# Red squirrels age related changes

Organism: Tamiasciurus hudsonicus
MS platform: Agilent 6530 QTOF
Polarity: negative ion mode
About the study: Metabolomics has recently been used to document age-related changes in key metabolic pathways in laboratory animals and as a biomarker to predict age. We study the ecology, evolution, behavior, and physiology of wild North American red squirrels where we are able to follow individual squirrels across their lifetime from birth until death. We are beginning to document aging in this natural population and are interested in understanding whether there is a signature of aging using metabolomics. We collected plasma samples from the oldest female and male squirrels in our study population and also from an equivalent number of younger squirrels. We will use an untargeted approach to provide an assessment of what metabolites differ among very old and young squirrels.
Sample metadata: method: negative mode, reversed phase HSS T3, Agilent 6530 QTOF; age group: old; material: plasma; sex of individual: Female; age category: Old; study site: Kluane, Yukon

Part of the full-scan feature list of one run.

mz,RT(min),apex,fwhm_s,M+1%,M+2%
739.405,22.75,1.6e3,3,-,-
725.415,22.75,1.5e3,5,-,-
441.298,22.75,1.5e3,3,-,-
446.147,22.75,1.4e3,2,-,-
923.643,22.75,1.4e3,3,92,-
742.433,22.75,1.3e3,4,-,-
431.317,22.76,8.3e3,2,27,-
419.316,22.76,7.1e3,4,35,-
466.167,22.76,5.1e3,6,-,-
193.857,22.76,4.9e3,2,-,-
191.861,22.76,4.7e3,3,-,-
663.397,22.76,4.7e3,5,55,-
945.650,22.76,4.6e3,4,68,34
459.292,22.76,4.6e3,4,27,-
877.659,22.76,4.6e3,3,-,-
153.868,22.76,3.8e3,3,-,-
397.221,22.76,3.7e3,3,-,-
424.156,22.76,3.6e3,4,42,-
321.179,22.76,3.2e3,2,-,-
117.929,22.76,2.3e3,4,-,-
377.168,22.76,2.2e3,3,-,-
437.127,22.76,2.0e3,3,-,-
708.653,22.76,2.0e3,8,53,-
439.337,22.76,2.0e3,6,-,-
197.809,22.76,1.9e3,2,-,-
680.387,22.76,1.8e3,3,-,-
443.155,22.76,1.8e3,3,-,-
965.625,22.76,1.8e3,4,-,-
980.670,22.76,1.7e3,3,-,-
942.887,22.76,1.6e3,4,75,-
888.560,22.76,1.6e3,5,53,-
682.390,22.76,1.6e3,4,-,-
681.389,22.76,1.4e3,3,-,-
275.170,22.76,1.4e3,7,-,-
976.679,22.76,1.4e3,3,-,-
893.625,22.76,1.3e3,3,-,-
661.400,22.77,7.8e3,5,-,-
379.267,22.77,6.9e3,5,-,-
443.316,22.77,6.8e3,3,24,-
700.400,22.77,5.6e3,4,62,31
658.391,22.77,5.5e3,3,66,-
662.395,22.77,5.0e3,5,-,-
584.352,22.77,4.5e3,4,33,43
717.433,22.77,4.3e3,4,52,-
951.665,22.77,3.9e3,3,63,37
640.408,22.77,3.3e3,4,-,-
456.142,22.77,3.3e3,3,37,-
384.261,22.77,2.8e3,7,-,-
641.413,22.77,2.4e3,3,-,-
155.866,22.77,2.4e3,3,-,-
725.577,22.77,2.3e3,3,-,-
118.926,22.77,2.2e3,3,-,-
963.623,22.77,2.2e3,5,-,-
353.200,22.77,2.0e3,5,-,-
574.317,22.77,1.9e3,2,-,-
736.391,22.77,1.9e3,3,57,-
684.421,22.77,1.8e3,4,-,-
492.117,22.77,1.6e3,2,-,-
806.401,22.77,1.6e3,4,50,-
934.634,22.77,1.4e3,3,-,-
447.146,22.77,1.4e3,4,-,-
450.181,22.77,1.4e3,5,-,-
442.157,22.78,4.1e3,4,-,-
694.430,22.78,3.9e3,4,63,37
405.176,22.78,3.9e3,3,37,49
639.416,22.78,3.4e3,3,-,-
698.621,22.78,2.6e3,7,56,56
433.173,22.78,2.2e3,4,-,-
746.440,22.78,2.0e3,4,-,-
676.403,22.78,1.9e3,4,-,-
414.131,22.78,1.9e3,4,-,-
753.412,22.78,1.6e3,4,-,-
502.174,22.78,1.5e3,5,-,-
444.156,22.78,1.5e3,5,-,-
935.635,22.78,1.4e3,3,-,-
748.434,22.78,1.4e3,3,-,-
473.305,22.78,7.1e3,3,37,-
409.186,22.78,4.1e3,4,-,-
708.437,22.78,3.7e3,5,54,-
483.194,22.78,2.4e3,6,34,-
394.184,22.78,1.9e3,5,-,-
953.561,22.78,1.4e3,2,-,-
407.106,22.79,2.3e3,4,-,-
477.179,22.79,1.8e3,9,-,-
473.166,22.79,1.6e3,6,-,-
450.176,22.79,1.4e3,6,-,-
408.162,22.80,3.8e3,6,-,-
367.157,22.80,1.9e3,3,-,-
313.237,22.80,1.7e3,5,-,-
631.413,22.80,1.3e3,2,-,-
839.683,22.81,6.1e3,3,54,-
427.164,22.81,6.1e3,5,-,-
335.221,22.81,4.0e3,3,-,-
674.422,22.81,3.9e3,3,55,-
417.138,22.81,3.7e3,5,-,-
341.271,22.81,2.8e3,3,-,-
419.136,22.81,2.6e3,5,33,-
451.343,22.82,4.1e3,3,36,-
355.321,22.82,2.9e3,2,-,-
440.189,22.82,2.2e3,3,42,-
753.423,22.82,1.6e3,3,-,-
540.329,22.82,1.4e3,6,-,-
396.158,22.82,1.3e3,3,-,-
552.367,22.83,5.2e3,3,28,-
487.315,22.83,1.8e3,3,-,-
119.908,22.83,1.3e3,5,-,-
369.297,22.83,7.5e3,3,31,-
532.303,22.83,4.0e3,2,40,-
467.318,22.83,3.7e3,2,-,-
522.273,22.83,2.2e3,3,-,-
600.294,22.83,1.6e3,2,-,-
299.259,22.84,6.3e3,3,15,-
572.343,22.84,5.4e3,3,-,-
508.274,22.84,2.7e3,3,-,-
146.924,22.84,2.0e3,6,-,-
192.929,22.84,1.7e3,4,-,-
474.213,22.84,1.4e3,3,-,-
283.264,22.85,2.3e3,5,-,-
321.213,22.85,2.0e3,4,-,-
393.136,22.86,4.2e3,5,-,-
618.400,22.87,1.4e3,3,-,-
613.398,22.88,6.0e3,4,36,49
670.430,22.88,5.0e3,4,-,-
400.158,22.88,4.4e3,3,41,-
541.373,22.88,3.5e3,3,-,-
805.658,22.88,3.0e3,4,62,-
751.606,22.88,2.9e3,3,57,-
637.519,22.88,2.8e3,3,-,-
685.447,22.88,2.6e3,4,-,-
383.106,22.88,2.6e3,5,-,-
544.355,22.88,2.4e3,3,35,-
409.168,22.88,2.3e3,4,39,-
383.172,22.88,2.1e3,4,-,-
706.412,22.88,1.9e3,4,61,-
390.131,22.88,1.8e3,4,-,-
391.134,22.88,1.8e3,4,-,-
431.192,22.88,1.7e3,13,-,-
464.181,22.88,1.5e3,8,-,-
622.380,22.88,1.5e3,4,-,-
708.421,22.88,1.5e3,4,-,-
524.291,22.88,1.5e3,4,-,-
488.161,22.88,1.5e3,3,-,-
573.170,22.88,1.3e3,6,-,-
354.162,22.88,1.3e3,3,-,-
423.151,22.88,1.3e3,4,-,-
740.506,22.88,1.3e3,5,-,-
515.351,22.88,8.6e3,3,27,41
823.632,22.88,7.9e3,4,55,64
495.368,22.88,7.7e3,3,35,-
479.373,22.88,7.5e3,3,37,-
534.327,22.88,6.8e3,3,37,-
652.403,22.88,6.6e3,4,-,-
418.157,22.88,6.5e3,4,34,47
418.071,22.88,6.4e3,2,-,-
811.678,22.88,6.4e3,3,60,20
416.078,22.88,6.2e3,3,-,-
412.125,22.88,5.9e3,3,-,-
644.411,22.88,5.9e3,3,60,-
764.612,22.88,5.2e3,2,-,-
848.656,22.88,5.1e3,4,77,29
873.644,22.88,5.0e3,3,57,37
432.139,22.88,5.0e3,3,-,-
442.167,22.88,4.9e3,5,-,-
651.523,22.88,4.9e3,3,57,-
610.392,22.88,4.8e3,4,-,-
384.257,22.88,4.5e3,4,-,-
688.436,22.88,4.3e3,5,56,-
987.700,22.88,4.2e3,3,67,-
191.860,22.88,4.0e3,3,-,-
372.142,22.88,4.0e3,3,-,-
153.868,22.88,3.8e3,3,-,-
343.223,22.88,3.7e3,3,-,-
611.394,22.88,3.7e3,4,-,-
663.413,22.88,3.7e3,5,49,-
879.663,22.88,3.7e3,4,-,-
193.857,22.88,3.7e3,3,-,-
424.149,22.88,3.5e3,4,-,-
363.210,22.88,3.4e3,4,-,-
591.416,22.88,3.3e3,5,-,-
592.407,22.88,3.1e3,4,-,-
863.577,22.88,2.9e3,3,-,-
118.926,22.88,2.7e3,4,-,-
502.180,22.88,2.6e3,3,-,-
435.314,22.88,2.5e3,2,-,-
628.396,22.88,2.5e3,3,57,58
481.331,22.88,2.4e3,4,-,-
420.070,22.88,2.2e3,2,-,-
642.408,22.88,2.1e3,4,-,-
891.615,22.88,2.0e3,2,-,-
434.138,22.88,2.0e3,3,-,-
155.865,22.88,2.0e3,4,-,-
593.413,22.88,2.0e3,3,-,-
686.438,22.88,1.9e3,4,-,-
636.419,22.88,1.9e3,4,-,-
898.666,22.88,1.8e3,4,-,-
414.196,22.88,1.7e3,5,-,-
864.558,22.88,1.7e3,7,-,-
778.584,22.88,1.6e3,3,-,-
102.945,22.88,1.6e3,8,-,-
737.426,22.88,1.6e3,6,-,-
